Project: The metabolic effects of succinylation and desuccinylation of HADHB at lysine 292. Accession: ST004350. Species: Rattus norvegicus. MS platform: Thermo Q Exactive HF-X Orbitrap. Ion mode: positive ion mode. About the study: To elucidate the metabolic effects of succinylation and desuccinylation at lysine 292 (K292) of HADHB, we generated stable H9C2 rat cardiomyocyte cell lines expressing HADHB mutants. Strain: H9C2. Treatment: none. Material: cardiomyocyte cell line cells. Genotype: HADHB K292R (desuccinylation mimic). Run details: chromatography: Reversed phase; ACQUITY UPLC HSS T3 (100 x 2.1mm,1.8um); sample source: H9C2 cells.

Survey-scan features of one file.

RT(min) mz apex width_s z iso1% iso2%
2.57 518.610 3.0e6 5 3 77 -
2.57 201.109 2.7e6 10 - - -
2.57 348.070 1.6e6 14 - - -
2.57 491.252 1.3e6 5 3 77 -
2.57 786.157 1.2e6 8 - - -
2.57 354.460 1.2e6 17 - - -
2.57 466.265 9.9e5 4 - - -
2.57 151.062 9.0e5 132 - - -
2.57 98.988 8.4e5 9 - - -
2.57 319.136 8.3e5 7 - - -
2.57 372.218 8.2e5 4 - - -
2.59 898.466 1.5e6 4 - - -
2.59 368.095 1.2e6 4 - - -
2.59 169.978 8.4e5 71 - - -
2.59 216.061 8.2e5 7 - - -
2.60 175.034 1.1e7 18 - - -
2.60 84.081 1.1e7 8 - - -
2.60 321.131 9.8e6 6 1 14 -
2.60 373.964 4.4e6 4 2 38 -
2.60 374.214 2.7e6 5 - - -
2.60 374.536 1.7e6 4 3 44 -
2.60 504.284 1.0e6 6 - - -
2.60 408.235 8.0e5 4 - - -
2.61 237.130 4.4e6 4 2 30 -
2.61 267.043 1.8e6 7 - - -
2.61 487.765 1.3e6 5 - - -
2.61 424.894 1.2e6 5 3 71 -
2.61 346.804 1.2e6 7 - - -
2.61 358.203 9.0e5 4 - - -
2.61 584.795 8.8e5 4 - - -
2.61 257.037 8.2e5 8 - - -
2.62 120.081 7.6e6 8 - - -
2.62 215.089 2.8e6 8 - - -
2.62 305.657 2.4e6 4 - - -
2.62 498.284 1.7e6 11 3 83 -
2.62 409.232 1.6e6 5 3 74 -
2.62 375.018 9.1e5 15 - - -
2.62 400.124 9.1e5 11 - - -
2.64 362.223 1.8e6 6 - - -
2.64 498.450 1.2e6 14 - - -
2.64 495.740 1.2e6 7 - - -
2.64 380.212 9.5e5 4 - - -
2.64 111.519 8.2e5 8 - - -
2.65 85.089 1.1e7 13 - - -
2.65 436.145 1.5e6 8 - - -
2.65 247.173 9.6e5 8 - - -
2.65 784.148 8.9e5 7 - - -
2.66 573.279 3.8e6 5 2 68 -
2.66 268.825 3.0e6 5 3 46 -
2.66 346.603 1.2e6 11 - - -
2.66 119.036 9.5e5 5 - - -
2.66 410.481 8.1e5 4 - - -
2.67 181.084 6.2e6 5 - - -
2.67 209.139 2.0e6 5 - - -
2.67 137.059 2.0e6 8 - - -
2.67 760.728 1.7e6 5 - - -
2.67 320.080 1.7e6 6 - - -
2.67 361.213 1.2e6 5 - - -
2.67 277.144 1.2e6 4 - - -
2.67 448.256 9.2e5 4 - - -
2.67 682.357 8.6e5 10 - - -
2.69 297.083 8.8e6 5 - - -
2.69 379.217 8.8e6 5 3 57 -
2.69 246.170 7.8e6 9 - - -
2.69 623.317 7.6e6 7 - - -
2.69 623.441 6.4e6 7 - - -
2.69 141.091 4.9e6 8 - - -
2.69 621.568 2.5e6 7 - - -
2.69 623.066 2.5e6 8 - - -
2.69 285.204 2.4e6 5 - - -
2.69 153.139 2.4e6 5 - - -
2.69 346.198 1.2e6 8 - - -
2.69 318.201 1.1e6 5 - - -
2.69 96.922 1.0e6 69 - - -
2.69 130.123 8.8e5 6 - - -
2.69 291.101 8.1e5 5 - - -
2.69 530.309 8.0e5 3 - - -
2.70 84.081 1.0e7 184 - - -
2.70 712.218 5.5e6 5 - - -
2.70 623.566 4.4e6 10 - - -
2.70 712.361 4.0e6 7 - - -
2.70 712.645 2.0e6 7 - - -
2.70 618.201 1.6e6 10 - - -
2.70 376.195 1.6e6 5 - - -
2.70 508.293 1.5e6 3 - - -
2.70 498.115 1.2e6 6 - - -
2.70 343.216 1.1e6 7 - - -
2.70 618.069 1.0e6 5 - - -
2.71 469.993 3.7e6 5 - - -
2.71 245.100 3.5e6 6 - - -
2.71 375.995 2.2e6 5 - - -
2.71 223.118 1.9e6 5 - - -
2.71 376.394 1.6e6 4 - - -
2.71 830.583 1.1e6 5 3 146 -
2.71 470.492 9.7e5 4 - - -
2.73 623.192 5.1e6 7 2 103 -
2.73 469.743 3.9e6 4 2 56 -
2.73 712.512 3.6e6 3 - - -
2.73 712.074 3.5e6 6 - - -
2.73 221.122 2.4e6 5 - - -
2.73 711.931 1.8e6 5 - - -
2.73 263.140 1.1e6 16 - - -
2.74 623.817 1.6e6 4 - - -
2.74 279.186 1.3e6 4 - - -
2.74 213.143 1.2e6 15 - - -
2.74 148.106 1.0e6 4 - - -
2.74 464.250 9.5e5 4 - - -
2.75 342.007 5.8e6 5 - - -
2.75 773.336 3.2e6 6 1 46 -
2.75 227.144 2.6e6 4 - - -
2.75 325.670 1.9e6 6 - - -
2.75 568.338 1.8e6 4 3 111 -
2.75 342.208 1.3e6 8 - - -
2.75 253.165 1.2e6 6 - - -
2.75 169.086 8.1e5 24 - - -
2.76 574.694 4.4e6 4 - - -
2.76 574.296 3.7e6 5 - - -
2.76 478.744 3.4e6 4 3 109 -
2.76 275.145 2.4e6 7 - - -
2.76 641.573 2.3e6 6 - - -
2.76 427.258 1.9e6 10 - - -
2.76 517.271 1.8e6 6 - - -
2.76 724.073 1.8e6 7 - - -
2.76 641.705 1.7e6 4 - - -
2.76 424.121 1.1e6 6 - - -
2.76 437.243 8.0e5 3 - - -
2.78 478.913 4.8e6 4 3 47 -
2.78 574.495 4.1e6 5 - - -
2.78 327.176 3.1e6 5 - - -
2.78 265.176 3.1e6 5 3 43 -
2.78 574.894 2.8e6 3 - - -
2.78 517.021 1.6e6 6 2 92 -
2.78 238.160 1.3e6 5 - - -
2.79 552.843 7.9e6 7 - - -
2.79 694.787 3.4e6 10 - - -
2.79 78.896 2.6e6 9 - - -
2.79 695.360 2.6e6 4 - - -
2.79 617.442 1.8e6 4 - - -
2.79 703.933 1.8e6 6 - - -
2.79 553.063 1.5e6 8 - - -
2.79 156.102 1.5e6 7 - - -
2.79 78.899 1.4e6 8 - - -
2.79 708.072 1.4e6 6 - - -
2.79 78.883 1.4e6 8 - - -
2.79 78.928 1.3e6 9 - - -
2.79 155.295 1.2e6 8 - - -
2.79 177.479 9.6e5 4 - - -
2.79 705.650 9.3e5 6 - - -
2.79 225.110 9.0e5 17 - - -
2.80 552.731 1.1e7 9 - - -
2.80 129.102 9.2e6 7 - - -
2.80 552.175 8.9e6 9 - - -
2.80 695.073 5.1e6 9 - - -
2.80 694.931 5.1e6 9 - - -
2.80 619.441 4.7e6 11 - - -
2.80 619.194 4.6e6 4 2 70 -
2.80 695.212 4.5e6 7 - - -
2.80 431.710 3.3e6 4 2 38 -
2.80 78.880 2.8e6 8 - - -
2.80 614.063 2.8e6 4 - - -
2.80 550.504 2.3e6 8 - - -
2.80 615.570 2.3e6 8 2 91 -
2.80 78.912 2.2e6 8 - - -
2.80 78.864 2.1e6 8 - - -
2.80 699.501 2.1e6 9 - - -
2.80 612.317 1.8e6 3 - - -
2.80 155.326 1.6e6 8 - - -
2.80 155.357 1.5e6 9 - - -
2.80 612.068 1.5e6 4 - - -
2.80 155.388 1.3e6 8 - - -
2.80 844.582 1.3e6 5 - - -
2.80 78.915 1.1e6 9 - - -
2.80 155.333 1.1e6 8 - - -
2.80 78.867 1.1e6 8 - - -
2.80 155.364 1.0e6 8 - - -
2.80 78.848 8.9e5 5 - - -
2.80 177.515 8.6e5 8 - - -
2.80 155.420 8.2e5 7 - - -
2.81 710.647 1.0e7 9 - - -
2.81 827.753 6.5e6 8 1 82 -
2.81 619.317 5.0e6 8 - - -
2.81 619.066 4.4e6 4 2 65 -
2.81 710.788 4.1e6 12 - - -
2.81 619.690 2.7e6 5 - - -
2.81 512.962 2.3e6 6 - - -
2.81 612.435 2.1e6 6 - - -
2.81 699.925 2.0e6 7 - - -
2.81 703.653 1.8e6 6 - - -
2.81 699.642 1.5e6 7 - - -
2.81 229.105 1.3e6 4 - - -
2.81 701.503 1.2e6 7 - - -
2.81 705.932 1.2e6 7 - - -
2.81 550.389 1.2e6 5 - - -
2.83 81.521 4.9e6 198 - - -
2.83 320.723 4.1e6 5 2 33 -
2.83 254.115 2.9e6 6 - - -
2.83 618.817 2.8e6 6 1 58 -
2.83 689.357 1.5e6 11 - - -
2.83 711.084 1.0e6 3 - - -
2.83 112.076 9.1e5 9 - - -
2.84 615.945 2.5e6 7 - - -
2.84 614.191 2.2e6 11 - - -
2.84 407.166 1.8e6 13 - - -
2.84 617.566 1.8e6 7 - - -
2.84 707.646 1.2e6 9 - - -
2.84 369.351 8.4e5 31 - - -
2.84 196.990 8.1e5 6 - - -
2.85 615.816 2.9e6 13 - - -
2.85 612.187 2.8e6 14 - - -
2.85 247.075 2.1e6 7 - - -
2.85 608.438 2.1e6 5 - - -
2.85 702.072 1.8e6 6 - - -
2.85 445.120 1.1e6 11 - - -
2.86 89.507 8.8e6 134 - - -
2.86 618.941 4.1e6 10 - - -
2.86 612.441 2.4e6 8 - - -
2.86 513.300 2.1e6 10 - - -
2.86 699.781 1.8e6 8 - - -
2.86 623.323 1.7e6 6 - - -
2.86 703.792 1.6e6 9 - - -
2.86 83.063 1.4e6 13 - - -
2.86 85.029 1.3e6 21 - - -
2.86 712.215 1.1e6 4 - - -
2.86 197.079 9.3e5 7 - - -
2.86 85.065 8.8e5 6 - - -
2.88 406.164 9.5e6 12 - - -
2.88 297.159 5.3e6 5 2 29 -
2.88 615.692 3.7e6 4 - - -
2.88 245.186 3.3e6 5 - - -
2.88 140.074 3.1e6 7 - - -
2.88 201.110 2.4e6 6 - - -
2.88 614.316 2.2e6 5 - - -
2.88 488.309 1.5e6 5 - - -
2.88 179.128 1.3e6 4 - - -
2.88 125.060 1.0e6 38 - - -
2.88 611.183 1.0e6 35 - - -
2.88 126.033 8.9e5 30 - - -
2.88 102.038 8.2e5 4 - - -
2.89 336.225 5.4e6 5 2 30 -
2.89 312.164 3.7e6 5 2 33 -
2.89 393.473 3.1e6 8 - - -
2.89 190.089 2.3e6 5 - - -
2.89 407.744 1.3e6 4 - - -
2.89 96.045 9.3e5 89 - - -
2.89 496.264 9.2e5 5 - - -
2.89 132.066 8.8e5 11 - - -
2.90 383.888 4.6e6 5 3 70 -
2.90 777.741 3.7e6 5 3 116 -
2.90 425.735 3.4e6 5 - - -
2.90 415.267 2.6e6 6 - - -
2.90 566.979 1.7e6 5 - - -
2.90 204.995 1.5e6 169 - - -
2.90 146.019 1.5e6 210 - - -
2.90 387.479 1.3e6 11 - - -
2.90 99.513 1.1e6 26 - - -
2.90 153.041 8.4e5 73 - - -
2.90 83.050 8.1e5 31 - - -
2.91 425.483 3.4e6 5 2 58 -
2.91 354.145 3.1e6 5 - - -
2.91 183.101 2.3e6 12 - - -
2.91 615.824 1.6e6 10 - - -
2.91 393.724 1.6e6 10 - - -
2.91 744.186 1.4e6 7 - - -
2.91 387.982 1.2e6 11 - - -
2.91 417.490 1.1e6 5 - - -
2.93 431.027 1.1e7 5 - - -
2.93 754.158 1.0e7 5 - - -
2.93 431.426 9.5e6 5 - - -
2.93 245.137 6.1e6 8 - - -
2.93 538.781 5.1e6 5 2 33 -
2.93 431.628 5.1e6 5 - - -
2.93 538.531 4.4e6 5 2 86 -
2.93 431.828 2.8e6 5 - - -
2.93 624.326 2.6e6 5 - - -
2.93 261.130 2.3e6 8 - - -
2.93 223.154 1.7e6 8 - - -
2.93 179.069 1.7e6 5 - - -
2.93 387.730 1.5e6 11 - - -
2.93 138.091 1.5e6 8 - - -
2.93 713.933 1.4e6 7 - - -
2.93 470.300 1.3e6 7 - - -
2.93 713.789 1.3e6 8 - - -
2.93 479.080 1.1e6 5 - - -
2.93 223.095 1.0e6 8 - - -
2.93 717.705 9.8e5 5 - - -
2.93 206.992 9.0e5 66 - - -
2.94 754.413 7.4e6 5 - - -
2.94 754.658 3.7e6 8 - - -
2.94 706.515 2.2e6 14 - - -
2.94 478.913 1.2e6 6 - - -
2.94 93.070 8.7e5 21 - - -
2.95 379.224 6.4e6 5 2 47 -
2.95 753.906 3.5e6 8 1 58 -
2.95 823.422 2.0e6 8 - - -
2.95 259.115 2.0e6 7 - - -
2.95 624.184 1.6e6 10 - - -
2.95 105.034 1.4e6 13 - - -
2.95 372.595 1.3e6 6 - - -
2.95 596.059 1.3e6 5 - - -
2.95 624.469 1.1e6 5 - - -
2.96 262.111 8.9e6 6 1 14 -
2.96 620.938 3.0e6 12 - - -
2.96 931.147 2.8e6 4 3 137 -
2.96 618.448 2.8e6 10 - - -
2.96 180.066 2.1e6 11 - - -
2.96 398.223 1.8e6 5 - - -
2.96 545.481 1.5e6 7 - - -
2.96 560.992 1.5e6 7 3 103 -
2.96 545.278 1.3e6 3 - - -
2.96 406.747 1.2e6 5 - - -
2.96 275.147 9.3e5 5 - - -
2.98 420.994 3.6e6 4 2 62 -
2.98 271.077 1.6e6 7 - - -
2.98 285.157 1.5e6 6 - - -
2.98 319.172 1.2e6 6 - - -
2.98 210.010 8.1e5 38 - - -
2.99 80.050 8.9e6 10 - - -
2.99 549.289 5.7e6 10 3 94 -
2.99 706.083 5.0e6 12 - - -
2.99 706.224 4.4e6 12 - - -
2.99 706.366 4.0e6 8 - - -
2.99 606.369 2.3e6 6 2 77 -
2.99 705.791 2.1e6 15 - - -
2.99 706.658 1.9e6 8 - - -
2.99 289.126 1.4e6 5 - - -
2.99 112.520 8.7e5 6 - - -
3.00 404.585 3.9e6 5 3 74 -
3.00 144.175 3.4e6 7 - - -
3.00 97.061 9.1e5 6 - - -
3.00 124.040 8.6e5 34 - - -
3.01 618.201 1.0e7 9 - - -
3.01 617.823 9.5e6 12 2 68 -
3.01 549.399 7.3e6 10 - - -
3.01 705.942 4.0e6 9 - - -
3.01 292.212 3.9e6 6 2 40 -
3.01 549.731 3.5e6 10 - - -
3.01 549.179 2.8e6 10 - - -
3.01 823.598 1.9e6 5 - - -
3.01 647.016 1.5e6 5 3 100 -
3.01 292.132 1.4e6 7 - - -
3.01 218.985 1.4e6 102 - - -
3.01 113.096 1.2e6 10 - - -
3.01 419.226 1.1e6 8 - - -
3.01 479.268 8.7e5 3 - - -
3.01 250.945 8.6e5 14 - - -
3.01 611.191 8.2e5 8 - - -
3.03 549.510 7.5e6 10 - - -
3.03 617.700 4.3e6 8 - - -
3.03 757.661 3.5e6 6 2 53 -
3.03 757.416 2.1e6 6 2 103 -
3.03 757.906 1.9e6 11 2 56 -
3.03 823.765 1.7e6 9 - - -
3.03 366.894 1.3e6 7 - - -
3.03 388.733 1.0e6 5 - - -
3.03 206.040 9.9e5 78 - - -
3.03 638.323 9.0e5 4 - - -
3.03 706.799 8.8e5 8 - - -
3.03 310.114 8.4e5 35 - - -
3.03 388.984 8.3e5 6 - - -
3.03 402.220 8.0e5 5 - - -
3.03 461.253 8.0e5 5 - - -
3.04 638.796 2.3e6 5 2 71 -
3.04 549.844 2.0e6 11 - - -
3.04 213.110 1.8e6 11 - - -
3.04 341.865 9.7e5 7 - - -
3.04 296.093 8.0e5 8 - - -
3.05 156.048 1.8e6 5 - - -
3.06 493.705 3.4e6 5 2 56 -
3.06 355.692 3.2e6 8 2 67 -
3.06 986.397 3.1e6 5 1 36 -
3.06 542.037 2.8e6 8 - - -
3.06 355.945 2.3e6 8 2 30 -
3.06 421.751 2.0e6 5 2 52 -
3.06 255.120 2.0e6 6 - - -
3.06 376.552 1.8e6 6 3 57 -
3.06 285.667 1.6e6 5 - - -
3.06 572.292 1.5e6 5 - - -
3.06 473.923 1.3e6 10 3 133 -
3.06 188.128 1.3e6 7 - - -
3.06 484.698 1.0e6 5 - - -
3.06 427.258 1.0e6 14 - - -
3.06 438.841 9.4e5 7 - - -
3.08 171.099 3.6e6 10 - - -
3.08 438.442 9.7e5 5 - - -
3.08 149.118 9.5e5 11 - - -
3.09 434.030 9.8e6 7 - - -
3.09 433.831 9.4e6 7 - - -
3.09 434.229 6.0e6 7 - - -
3.09 421.244 4.2e6 6 1 25 -
3.09 434.430 3.8e6 5 - - -
3.09 542.287 3.8e6 7 - - -
3.09 389.126 1.9e6 7 - - -
3.09 354.700 1.4e6 3 - - -
3.09 434.631 1.2e6 6 - - -
3.09 620.825 1.2e6 6 - - -
3.10 219.113 8.5e6 6 1 14 -
3.10 202.086 5.9e6 6 1 14 -
3.10 614.290 3.0e6 7 2 64 -
3.10 542.538 2.2e6 7 - - -
3.10 274.092 1.3e6 10 - - -
